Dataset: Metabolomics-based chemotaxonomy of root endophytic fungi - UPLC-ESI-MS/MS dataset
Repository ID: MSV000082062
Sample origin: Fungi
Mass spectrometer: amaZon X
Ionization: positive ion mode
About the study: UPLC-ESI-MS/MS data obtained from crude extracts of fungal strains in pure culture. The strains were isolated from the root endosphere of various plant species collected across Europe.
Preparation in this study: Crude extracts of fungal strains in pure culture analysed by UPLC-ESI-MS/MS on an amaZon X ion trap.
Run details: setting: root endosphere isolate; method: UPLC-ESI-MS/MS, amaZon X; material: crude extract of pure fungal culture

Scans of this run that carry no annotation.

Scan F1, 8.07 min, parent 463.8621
<peaks>
266.144 6.6
398.248 11.8
399.289 4.2
400.257 17.5
401.239 4.6
410.299 4.9
426.249 10.9
427.256 5.0
428.254 39.6
429.258 14.0
444.239 28.1
445.275 9.3
446.237 100.0
447.236 35.2
</peaks>

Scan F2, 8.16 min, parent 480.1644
<peaks>
264.121 10.5
396.218 11.5
398.234 20.2
424.214 22.5
426.253 24.5
427.240 9.8
442.230 35.7
443.175 17.2
444.227 91.5
445.239 16.8
460.212 75.8
461.248 30.3
462.221 100.0
463.232 30.7
</peaks>

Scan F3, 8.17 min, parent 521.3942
<peaks>
372.165 14.7
414.255 15.7
432.306 18.0
441.196 16.2
450.229 54.1
451.288 16.9
458.155 25.9
459.161 22.4
460.194 15.8
476.243 100.0
477.254 63.7
494.200 46.2
495.156 15.0
503.217 42.5
</peaks>

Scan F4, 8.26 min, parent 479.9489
<peaks>
310.151 10.2
398.207 9.8
399.238 5.2
408.239 12.0
416.189 6.1
426.233 41.4
427.253 13.8
442.232 6.3
444.240 62.2
445.251 19.9
460.229 21.8
461.271 5.1
462.263 100.0
463.206 26.2
</peaks>

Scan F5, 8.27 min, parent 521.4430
<peaks>
432.180 19.5
450.246 62.9
458.215 24.6
459.220 39.2
460.155 22.2
476.203 82.0
477.263 53.3
478.315 17.8
485.166 19.0
494.192 50.2
502.269 52.7
503.213 100.0
504.262 22.2
505.133 31.3
</peaks>

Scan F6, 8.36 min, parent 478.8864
<peaks>
264.127 6.0
376.208 5.4
396.207 2.9
398.245 2.1
414.238 3.0
424.238 11.4
425.242 3.8
426.250 2.5
442.224 19.6
443.227 5.6
444.245 6.4
460.211 100.0
461.171 33.6
462.193 12.5
</peaks>

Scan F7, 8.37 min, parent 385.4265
<peaks>
177.140 13.0
185.097 15.1
201.085 12.9
213.047 16.7
215.145 16.5
231.159 12.5
307.200 13.9
321.173 19.9
337.209 12.1
339.212 21.9
349.199 55.7
350.207 19.6
367.208 100.0
368.240 37.1
</peaks>

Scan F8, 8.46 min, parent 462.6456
<peaks>
398.265 39.5
399.222 14.0
400.278 3.2
403.235 2.6
408.211 8.9
409.177 3.2
410.195 2.4
416.213 6.6
426.196 43.6
427.302 12.8
428.248 12.4
444.215 100.0
445.255 27.9
446.235 69.4
</peaks>

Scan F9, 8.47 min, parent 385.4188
<peaks>
205.069 17.2
208.991 17.0
217.147 29.1
225.116 26.6
267.272 15.3
278.209 25.8
285.178 14.6
320.397 15.3
321.257 14.4
339.226 32.9
340.147 20.3
349.336 26.6
367.304 100.0
368.272 25.3
</peaks>

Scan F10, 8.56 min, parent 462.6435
<peaks>
398.197 10.3
399.223 3.0
408.206 2.7
409.203 2.4
416.247 3.8
426.235 28.4
427.245 9.6
428.236 4.4
444.250 100.0
445.212 32.6
446.237 13.6
</peaks>

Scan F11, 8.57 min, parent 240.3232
<peaks>
105.085 2.8
106.048 8.5
107.115 2.7
141.041 3.9
149.075 8.2
153.018 4.0
155.001 18.6
165.116 4.1
181.053 7.7
184.084 3.0
195.064 100.0
197.013 6.7
212.158 64.8
223.088 15.3
</peaks>

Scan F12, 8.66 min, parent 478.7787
<peaks>
376.229 4.8
396.214 5.0
398.300 3.8
414.223 8.8
415.226 3.6
424.198 10.3
425.218 3.0
432.255 6.0
442.204 37.1
443.208 11.9
444.187 4.1
460.219 100.0
461.217 31.9
462.248 12.9
</peaks>

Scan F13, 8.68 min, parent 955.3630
<peaks>
414.266 4.2
425.234 2.2
442.214 8.1
443.228 6.7
460.233 18.1
461.210 14.3
462.211 2.5
478.243 100.0
479.199 63.6
480.225 15.2
</peaks>

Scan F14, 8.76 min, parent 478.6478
<peaks>
252.104 3.4
278.169 4.6
396.253 6.0
414.183 12.4
415.231 5.2
424.218 8.1
426.302 3.4
432.208 4.5
442.235 42.8
443.262 9.9
444.247 6.0
460.222 100.0
461.210 23.2
462.218 10.5
</peaks>

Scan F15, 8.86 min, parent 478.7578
<peaks>
358.211 9.3
376.221 9.0
398.191 11.7
408.176 9.3
414.242 11.9
416.268 8.8
424.225 11.1
426.253 15.5
442.226 41.2
443.230 14.2
444.217 41.0
460.240 100.0
461.241 30.7
462.215 39.9
</peaks>

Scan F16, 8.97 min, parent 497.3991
<peaks>
259.061 100.0
315.182 11.2
333.161 50.9
383.140 59.8
384.134 12.0
399.169 63.0
400.216 12.0
406.242 14.5
424.281 29.5
427.216 14.4
455.196 11.2
478.253 17.9
479.170 13.7
481.240 25.4
</peaks>

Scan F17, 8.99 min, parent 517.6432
<peaks>
277.117 3.4
302.145 3.2
331.241 7.0
444.280 3.2
446.243 100.0
447.207 33.5
472.160 3.4
486.275 2.8
487.344 13.3
490.238 3.0
498.186 17.6
499.285 14.7
500.151 10.0
501.207 4.8
</peaks>

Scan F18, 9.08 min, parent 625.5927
<peaks>
264.123 18.4
370.156 17.4
515.252 16.9
533.219 44.5
534.197 15.9
545.205 33.7
551.249 25.0
563.265 34.6
564.208 16.3
571.217 17.0
589.169 56.6
590.121 19.9
607.198 100.0
608.143 26.8
</peaks>

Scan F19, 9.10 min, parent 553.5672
<peaks>
467.211 4.0
468.249 4.0
479.294 6.4
485.213 7.3
499.245 4.3
503.240 16.0
517.257 39.4
518.232 16.7
519.265 4.1
521.246 15.8
522.224 4.8
535.226 100.0
536.221 36.4
537.204 4.9
</peaks>

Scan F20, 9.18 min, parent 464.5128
<peaks>
266.116 5.6
400.241 18.5
401.261 7.9
402.252 2.1
428.238 38.6
429.247 10.4
445.287 4.3
446.252 100.0
447.251 28.5
448.228 2.7
</peaks>

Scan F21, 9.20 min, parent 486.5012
<peaks>
171.998 5.2
247.036 9.4
380.302 3.1
404.334 3.1
424.287 4.6
430.085 3.7
440.197 4.0
441.262 4.4
442.207 15.4
450.379 3.7
467.223 9.3
468.212 100.0
469.184 45.5
470.267 13.4
</peaks>

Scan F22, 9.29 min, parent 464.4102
<peaks>
266.090 6.9
267.097 2.9
399.216 11.6
400.250 14.5
401.256 3.8
409.200 4.0
427.251 16.8
428.245 43.5
429.249 10.6
430.190 4.3
445.234 34.2
446.246 100.0
447.254 31.0
448.231 4.9
</peaks>

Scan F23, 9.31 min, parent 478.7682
<peaks>
264.117 10.9
396.209 8.1
398.215 13.2
414.188 11.3
416.258 11.1
424.206 11.9
425.230 8.8
426.210 18.3
442.225 49.4
443.228 15.9
444.253 51.7
460.210 100.0
461.207 28.1
462.232 76.2
</peaks>

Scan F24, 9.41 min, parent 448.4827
<peaks>
249.076 5.2
264.156 5.1
266.143 14.4
280.129 9.9
342.228 4.4
346.207 6.1
357.206 6.1
403.323 4.3
412.241 18.2
413.272 6.6
414.251 10.0
430.266 100.0
431.257 44.9
432.237 30.3
</peaks>

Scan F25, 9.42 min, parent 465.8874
<peaks>
428.254 4.9
429.293 2.6
446.282 33.5
447.273 12.7
448.239 100.0
449.265 31.1
</peaks>

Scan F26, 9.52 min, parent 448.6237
<peaks>
240.195 4.6
266.160 8.8
341.203 5.0
348.156 5.6
386.240 13.6
389.239 10.0
406.243 4.8
411.161 5.2
412.186 15.8
414.216 29.1
429.272 11.1
430.270 89.8
431.275 26.3
432.218 100.0
</peaks>

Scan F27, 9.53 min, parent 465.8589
<peaks>
280.149 2.9
340.277 2.5
400.259 9.6
401.271 2.5
410.235 5.5
428.237 23.0
429.221 6.0
446.222 100.0
447.222 28.1
448.249 14.3
449.279 4.8
</peaks>

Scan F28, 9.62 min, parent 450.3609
<peaks>
386.222 13.0
387.251 5.1
388.262 2.6
406.249 2.9
414.202 31.5
415.221 13.1
416.179 2.4
432.229 100.0
433.231 28.7
</peaks>

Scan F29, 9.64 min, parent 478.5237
<peaks>
337.280 81.2
338.296 18.4
396.198 10.7
406.186 6.7
414.239 14.9
424.212 26.6
425.166 6.8
432.282 12.2
442.223 81.3
443.200 26.1
444.238 7.9
460.225 100.0
461.211 23.3
462.238 11.1
</peaks>

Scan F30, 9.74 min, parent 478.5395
<peaks>
240.085 5.4
396.212 7.7
397.188 7.4
414.216 18.5
415.201 7.8
424.210 20.0
425.155 9.6
432.159 5.6
442.196 80.3
443.185 28.7
444.278 11.7
460.196 100.0
461.234 17.6
462.236 8.3
</peaks>

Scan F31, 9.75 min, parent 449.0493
<peaks>
366.207 20.7
367.221 8.4
384.258 11.2
385.255 3.0
386.251 2.1
412.194 6.5
413.307 2.1
414.233 3.5
430.207 100.0
431.211 30.7
432.235 21.2
</peaks>

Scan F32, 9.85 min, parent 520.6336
<peaks>
184.046 39.3
502.281 100.0
503.284 33.2
504.245 14.3
</peaks>

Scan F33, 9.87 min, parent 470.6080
<peaks>
342.177 4.5
363.228 9.5
364.128 4.2
378.192 3.2
379.211 8.3
400.168 3.3
406.234 100.0
407.217 25.9
408.239 6.6
428.218 3.4
451.303 10.3
452.257 22.3
453.265 4.0
454.224 5.6
</peaks>

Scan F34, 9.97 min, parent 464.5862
<peaks>
174.086 2.4
266.156 7.2
400.177 8.6
401.234 3.5
428.233 36.6
429.215 12.5
446.253 100.0
447.210 25.8
448.282 4.0
</peaks>

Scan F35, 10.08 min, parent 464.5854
<peaks>
266.097 4.8
400.270 8.6
401.218 4.5
410.190 4.1
411.274 2.2
428.238 34.8
429.287 13.9
430.250 2.0
446.239 100.0
447.217 29.7
448.216 6.2
</peaks>

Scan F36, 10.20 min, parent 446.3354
<peaks>
264.143 9.0
266.182 9.8
399.247 5.7
400.249 8.9
402.274 5.8
403.308 6.0
408.283 5.7
410.196 15.5
411.235 10.6
426.275 33.5
427.255 18.8
428.219 100.0
429.237 48.9
430.269 6.5
</peaks>

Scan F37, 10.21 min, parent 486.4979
<peaks>
260.033 4.8
395.147 7.0
400.197 100.0
401.183 25.5
402.216 14.9
440.258 6.6
442.258 7.3
443.268 14.2
467.236 10.7
468.209 29.7
469.225 14.7
470.186 10.8
471.286 4.9
476.228 5.0
</peaks>

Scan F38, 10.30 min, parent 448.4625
<peaks>
173.030 3.3
215.141 5.2
216.185 2.9
239.147 5.0
257.195 2.7
322.159 5.8
360.183 56.4
361.217 15.3
412.243 50.5
413.263 17.2
429.233 5.1
430.248 100.0
431.252 34.4
432.281 3.6
</peaks>

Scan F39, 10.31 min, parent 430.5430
<peaks>
172.037 10.3
183.119 5.4
215.138 8.8
239.145 9.1
257.154 8.6
306.172 6.3
322.106 4.1
342.176 5.7
360.143 69.9
361.133 10.4
394.267 8.9
411.133 4.0
412.255 100.0
413.316 21.8
</peaks>

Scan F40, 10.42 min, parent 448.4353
<peaks>
172.057 2.0
215.223 2.5
257.166 4.1
322.176 5.4
360.176 37.0
361.184 9.1
412.273 34.5
413.259 10.2
414.237 2.4
428.281 4.4
429.259 10.5
430.259 100.0
431.278 27.2
432.233 9.7
</peaks>

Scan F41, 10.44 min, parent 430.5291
<peaks>
215.188 6.2
239.194 12.6
265.220 6.1
271.189 6.7
286.152 6.1
360.172 51.3
361.153 10.3
393.319 8.0
394.252 12.0
402.244 21.4
411.308 32.7
412.251 100.0
413.273 27.1
414.198 12.4
</peaks>

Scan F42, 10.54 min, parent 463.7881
<peaks>
266.151 5.0
360.188 3.3
398.235 4.0
400.231 10.0
401.240 3.4
408.239 6.0
426.241 10.9
427.229 3.9
428.226 30.2
429.245 9.3
444.230 41.6
445.237 13.4
446.245 100.0
447.230 27.5
</peaks>

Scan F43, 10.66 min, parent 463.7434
<peaks>
266.125 3.0
360.112 2.4
398.278 2.7
400.206 9.6
401.237 5.2
426.247 6.8
427.277 3.9
428.234 20.9
429.260 8.4
444.234 33.9
445.238 15.9
446.245 100.0
447.236 27.8
</peaks>

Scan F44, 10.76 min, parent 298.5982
<peaks>
112.578 6.1
224.897 45.1
279.148 100.0
280.209 74.4
</peaks>

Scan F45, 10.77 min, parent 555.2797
<peaks>
228.126 38.5
379.109 35.5
423.167 44.8
449.102 43.0
493.158 56.5
511.209 91.3
512.228 53.6
518.154 47.3
531.928 36.6
536.068 67.3
536.282 59.7
537.347 59.8
538.262 100.0
545.237 81.1
</peaks>

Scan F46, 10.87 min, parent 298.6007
<peaks>
145.147 5.3
163.178 11.3
179.075 15.8
183.147 91.3
184.031 10.6
184.897 5.2
189.023 5.5
210.148 11.3
243.175 10.1
251.243 6.5
261.071 13.5
270.270 5.8
278.906 6.3
279.181 100.0
</peaks>

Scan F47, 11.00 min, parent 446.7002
<peaks>
400.281 2.7
410.277 2.5
411.232 2.5
428.234 100.0
429.238 32.5
430.230 11.6
</peaks>

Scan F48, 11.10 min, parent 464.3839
<peaks>
240.118 4.2
337.163 2.2
385.342 7.4
400.214 4.6
401.255 2.2
410.222 5.8
411.265 3.3
428.239 83.8
429.257 25.1
445.300 2.2
446.241 100.0
447.252 35.4
448.199 2.5
</peaks>

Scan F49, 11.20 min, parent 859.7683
<peaks>
297.104 30.8
369.158 19.4
383.153 17.8
397.158 100.0
398.173 24.9
413.152 22.3
441.176 37.3
455.155 97.7
469.203 40.3
535.264 30.4
759.310 59.1
760.345 20.6
841.318 47.5
842.325 25.8
</peaks>

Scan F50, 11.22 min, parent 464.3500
<peaks>
174.149 3.5
266.125 6.7
337.188 6.5
385.239 3.4
398.232 3.8
400.275 10.5
418.195 3.5
426.344 9.4
428.243 66.7
429.248 19.0
444.350 67.4
445.234 26.0
446.242 100.0
447.255 31.8
</peaks>

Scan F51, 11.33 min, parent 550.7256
<peaks>
236.064 100.0
237.051 12.7
238.061 7.7
272.086 4.5
294.142 17.8
445.303 3.4
448.417 5.3
449.106 3.9
504.442 3.3
505.321 2.9
516.212 5.0
532.330 11.3
533.263 29.6
534.165 8.2
</peaks>

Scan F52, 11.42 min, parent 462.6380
<peaks>
174.037 11.6
249.084 7.6
266.159 28.2
280.112 6.4
334.193 4.9
398.300 17.8
399.327 5.7
400.221 10.7
416.214 11.7
426.272 19.8
427.182 9.2
444.240 100.0
445.251 27.7
446.228 98.5
</peaks>

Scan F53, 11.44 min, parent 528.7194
<peaks>
171.131 4.0
172.112 3.1
255.152 11.4
272.158 3.0
273.137 21.0
427.277 4.2
473.351 3.8
484.207 5.0
491.270 3.4
494.214 4.2
509.315 4.9
510.341 100.0
511.342 61.6
512.324 16.0
</peaks>

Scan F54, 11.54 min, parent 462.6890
<peaks>
174.077 5.5
254.095 3.2
266.103 14.0
280.167 3.1
398.263 7.7
400.239 9.1
416.248 5.1
426.210 9.6
427.244 6.5
428.246 10.7
444.244 57.7
445.263 24.7
446.252 100.0
452.092 3.8
</peaks>

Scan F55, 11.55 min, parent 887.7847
<peaks>
283.080 24.5
383.116 58.1
384.108 14.2
425.189 7.3
455.154 100.0
456.141 24.5
457.246 3.1
485.130 5.7
527.145 11.8
528.099 4.4
627.186 6.9
727.157 5.2
869.300 21.2
870.341 11.7
</peaks>

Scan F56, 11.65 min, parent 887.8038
<peaks>
297.126 34.4
369.202 12.7
383.121 27.7
397.169 16.0
411.207 100.0
412.224 23.0
427.195 26.3
455.180 50.8
469.179 72.8
483.208 37.4
484.158 15.3
787.349 46.0
869.408 37.5
870.334 17.7
</peaks>

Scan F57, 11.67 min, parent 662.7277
<peaks>
218.099 9.2
236.121 3.5
336.149 90.1
337.124 12.1
354.180 8.1
449.226 30.7
450.231 6.8
481.223 7.0
543.408 7.7
544.252 4.7
549.245 100.0
550.239 30.1
551.328 8.3
604.711 3.3
</peaks>

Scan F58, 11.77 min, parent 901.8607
<peaks>
283.084 26.5
383.170 19.1
397.133 62.3
398.178 10.7
425.180 4.1
455.134 100.0
456.164 19.8
469.194 32.6
470.148 6.8
527.228 6.3
541.173 8.3
641.210 8.2
883.358 23.2
884.363 10.9
</peaks>

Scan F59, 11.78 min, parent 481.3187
<peaks>
283.149 7.0
355.199 100.0
356.148 24.1
357.049 3.4
417.172 3.5
444.263 6.7
445.283 3.0
462.203 19.1
463.233 17.4
464.234 3.9
464.948 2.1
465.298 5.7
</peaks>

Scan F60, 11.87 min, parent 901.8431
<peaks>
283.058 6.4
297.113 25.9
383.163 17.1
397.153 67.3
398.186 13.0
425.181 6.2
455.153 100.0
456.157 19.1
469.138 17.0
470.193 7.6
527.232 7.8
641.185 6.2
883.344 22.8
884.327 13.6
</peaks>

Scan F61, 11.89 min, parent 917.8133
<peaks>
297.098 11.9
397.165 20.9
469.189 50.0
471.164 8.8
483.196 15.2
525.203 11.8
529.210 14.7
541.227 10.0
543.186 100.0
544.146 30.6
557.210 20.2
898.515 16.4
899.331 11.0
900.344 7.9
</peaks>

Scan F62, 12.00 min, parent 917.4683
<peaks>
283.110 6.6
397.184 27.6
455.204 24.1
456.166 6.5
469.182 100.0
470.187 20.2
483.187 23.1
523.156 10.9
541.182 20.0
542.155 9.1
543.208 8.3
555.257 9.4
897.378 27.6
898.375 13.1
</peaks>

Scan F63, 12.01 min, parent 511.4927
<peaks>
327.112 18.7
371.274 11.4
377.324 35.3
378.284 11.4
392.200 12.7
432.281 27.1
448.113 15.1
465.209 15.6
466.372 10.1
467.148 14.8
468.216 14.3
493.254 100.0
494.331 43.5
495.229 22.2
</peaks>

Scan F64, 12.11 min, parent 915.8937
<peaks>
297.112 24.0
397.169 59.8
398.151 10.0
411.175 32.4
455.176 48.1
456.140 14.3
469.174 100.0
470.170 25.3
483.243 6.3
484.272 5.8
541.191 8.1
655.204 6.2
897.407 31.1
898.391 18.4
</peaks>

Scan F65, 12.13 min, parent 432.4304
<peaks>
172.052 5.7
200.078 7.7
217.194 6.5
241.204 7.6
310.163 4.8
324.164 6.8
332.188 15.4
333.181 4.4
344.187 12.9
345.162 4.5
362.181 40.8
363.253 8.4
414.267 100.0
415.253 31.3
</peaks>

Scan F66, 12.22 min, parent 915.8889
<peaks>
297.071 20.4
311.109 11.2
397.156 65.6
398.219 6.0
411.190 41.4
412.166 7.6
455.162 52.1
456.165 9.0
469.200 100.0
470.160 23.8
483.175 6.1
541.148 12.1
897.370 30.0
898.444 12.4
</peaks>

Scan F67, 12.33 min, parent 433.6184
<peaks>
241.135 2.2
332.120 3.3
362.216 8.3
414.284 19.9
415.301 7.9
416.257 100.0
417.204 21.3
</peaks>

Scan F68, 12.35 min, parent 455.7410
<peaks>
212.060 31.5
261.029 8.9
348.121 11.4
350.151 15.0
362.228 7.4
363.173 19.6
364.158 15.6
365.191 100.0
366.172 25.3
413.240 8.0
436.254 27.6
437.249 26.6
438.271 12.5
439.224 8.0
</peaks>

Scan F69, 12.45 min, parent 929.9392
<peaks>
297.067 17.3
311.107 23.6
397.178 22.6
398.170 7.5
411.163 67.7
412.163 12.0
425.183 16.6
455.111 16.3
469.174 100.0
470.154 23.3
483.143 44.2
484.201 10.8
911.406 29.0
912.392 16.9
</peaks>

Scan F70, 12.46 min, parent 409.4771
<peaks>
211.116 92.7
227.118 12.8
251.131 25.2
266.126 12.2
267.111 22.0
269.180 100.0
284.123 13.3
285.184 25.6
286.052 12.1
307.175 15.0
321.274 13.9
351.251 13.2
391.294 43.2
393.262 15.0
</peaks>

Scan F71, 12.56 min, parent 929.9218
<peaks>
297.094 13.6
311.113 15.4
397.162 19.5
411.187 57.1
412.170 8.1
455.180 9.5
469.173 100.0
470.166 21.9
481.209 14.0
483.171 36.9
484.175 13.7
555.164 11.1
911.418 24.8
912.426 16.8
</peaks>

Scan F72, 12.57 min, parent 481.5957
<peaks>
355.189 100.0
356.206 27.3
409.280 4.6
444.213 4.8
445.260 3.2
453.310 18.6
462.200 12.7
463.121 4.6
463.460 2.3
464.258 3.7
</peaks>

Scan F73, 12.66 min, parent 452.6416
<peaks>
212.220 5.3
213.949 5.2
313.185 5.5
361.174 58.2
362.156 18.9
363.205 11.3
368.233 4.9
407.114 6.5
410.220 12.1
433.241 82.0
434.295 9.2
435.324 100.0
436.317 22.5
450.523 5.3
</peaks>

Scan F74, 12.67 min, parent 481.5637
<peaks>
283.110 7.8
355.229 62.9
356.233 21.6
357.197 22.5
416.313 7.1
417.234 8.3
426.334 6.7
436.352 5.7
444.206 32.5
445.264 7.7
462.247 100.0
463.278 22.9
464.153 7.6
464.347 8.6
</peaks>

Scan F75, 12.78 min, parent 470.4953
<peaks>
172.178 14.8
264.053 16.8
265.116 20.7
269.080 18.8
295.178 19.7
340.178 16.1
344.147 11.9
364.200 17.1
378.146 13.5
379.080 47.8
379.461 13.8
426.181 100.0
427.207 78.7
446.491 22.0
</peaks>

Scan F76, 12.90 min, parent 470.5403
<peaks>
214.238 40.6
282.327 12.1
300.194 17.7
372.195 14.4
378.196 18.0
379.161 78.5
380.194 10.6
401.241 13.1
426.269 100.0
427.289 73.8
428.263 13.3
451.248 16.4
452.358 18.9
468.155 24.6
</peaks>

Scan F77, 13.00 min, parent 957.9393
<peaks>
311.126 28.1
411.201 24.2
425.180 70.8
426.183 8.4
483.186 100.0
484.194 27.7
485.146 5.2
497.223 35.3
498.151 10.9
555.197 7.8
569.203 9.7
669.207 6.0
939.422 24.1
940.402 11.3
</peaks>

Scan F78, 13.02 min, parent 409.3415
<peaks>
223.079 19.0
225.137 10.7
249.136 11.0
265.109 14.5
267.161 45.8
283.160 18.9
284.137 37.0
285.165 25.8
307.158 14.0
321.217 18.1
365.240 24.0
373.241 12.1
391.252 100.0
392.277 18.5
</peaks>

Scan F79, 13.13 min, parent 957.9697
<peaks>
311.173 28.3
411.158 39.1
412.137 8.1
425.214 51.3
426.167 8.5
453.184 6.9
483.204 100.0
484.171 22.0
497.181 50.0
498.200 12.6
669.267 13.0
912.487 6.4
939.463 29.9
940.392 20.7
</peaks>

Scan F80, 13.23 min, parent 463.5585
<peaks>
355.170 100.0
356.182 20.6
357.124 2.0
428.286 2.9
431.474 3.1
444.254 10.1
445.178 3.7
446.205 6.6
447.139 3.1
</peaks>

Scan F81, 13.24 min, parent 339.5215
<peaks>
149.053 10.8
191.220 7.2
198.115 5.4
205.157 7.2
223.159 10.1
241.106 15.8
255.138 14.4
264.887 6.7
303.316 51.5
304.367 17.4
312.380 6.5
321.292 100.0
322.155 10.0
322.330 7.6
</peaks>

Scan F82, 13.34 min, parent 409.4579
<peaks>
173.079 93.7
189.049 42.2
249.136 30.5
255.134 31.4
265.103 42.9
268.185 32.1
283.121 66.2
284.161 27.6
285.086 42.0
365.271 32.0
366.248 31.5
381.265 100.0
382.329 29.9
391.300 97.5
</peaks>

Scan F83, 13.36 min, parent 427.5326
<peaks>
257.160 13.8
283.096 5.8
285.133 17.8
286.212 3.7
301.131 4.0
311.159 3.5
325.152 3.3
381.254 13.4
382.250 3.3
391.263 5.0
408.177 3.6
409.256 100.0
410.295 39.3
411.284 5.3
</peaks>

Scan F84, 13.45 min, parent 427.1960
<peaks>
255.116 27.5
283.138 53.9
285.145 20.6
299.115 23.0
301.171 20.0
365.280 14.3
379.288 31.2
381.300 40.0
383.275 17.6
397.250 19.4
407.283 71.5
408.280 27.5
409.283 100.0
410.270 27.3
</peaks>

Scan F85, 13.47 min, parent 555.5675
<peaks>
264.187 31.7
343.268 52.9
423.287 37.7
467.121 28.1
493.226 34.6
508.275 50.8
509.208 50.1
511.244 96.6
512.262 64.3
536.466 40.8
536.691 33.1
537.290 100.0
538.337 98.8
539.327 45.2
</peaks>

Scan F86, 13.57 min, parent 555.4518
<peaks>
220.960 24.8
375.233 39.5
441.185 21.8
494.356 20.2
510.215 19.8
511.196 92.2
513.098 18.2
515.229 24.6
533.834 23.0
536.294 28.5
537.423 100.0
538.318 48.8
539.256 81.7
553.203 23.8
</peaks>

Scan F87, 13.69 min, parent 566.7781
<peaks>
341.336 92.2
342.256 14.0
359.241 6.5
385.722 7.7
386.236 3.4
387.251 100.0
387.727 47.0
388.224 64.8
388.743 14.5
389.247 6.4
415.202 5.1
489.163 4.9
507.145 8.5
509.241 5.6
</peaks>

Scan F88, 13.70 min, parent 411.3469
<peaks>
133.138 12.0
172.095 15.5
173.093 21.1
191.049 12.7
227.127 14.7
251.147 15.8
267.166 13.8
269.159 57.6
285.164 32.7
287.125 17.3
341.211 20.9
353.269 100.0
354.231 25.1
393.267 40.5
</peaks>

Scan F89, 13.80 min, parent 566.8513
<peaks>
177.101 7.2
313.189 7.3
327.186 14.9
341.315 63.0
342.279 14.1
357.178 12.8
387.236 58.8
387.714 30.8
388.196 38.7
388.728 6.6
507.329 13.2
521.308 4.2
550.625 6.4
551.367 100.0
</peaks>

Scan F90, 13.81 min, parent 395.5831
<peaks>
251.120 32.6
252.153 8.0
253.172 9.3
269.194 37.0
271.201 12.7
293.183 22.0
294.207 8.0
307.205 16.1
311.192 100.0
312.199 17.3
325.248 19.1
335.235 10.7
377.294 86.4
378.310 23.0
</peaks>

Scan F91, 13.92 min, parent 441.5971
<peaks>
135.105 83.4
149.088 48.6
189.024 70.9
191.063 68.9
199.141 46.8
215.122 53.3
233.119 44.8
235.085 88.6
285.162 58.1
287.226 100.0
327.158 48.3
406.331 51.5
423.392 55.9
425.330 56.4
</peaks>
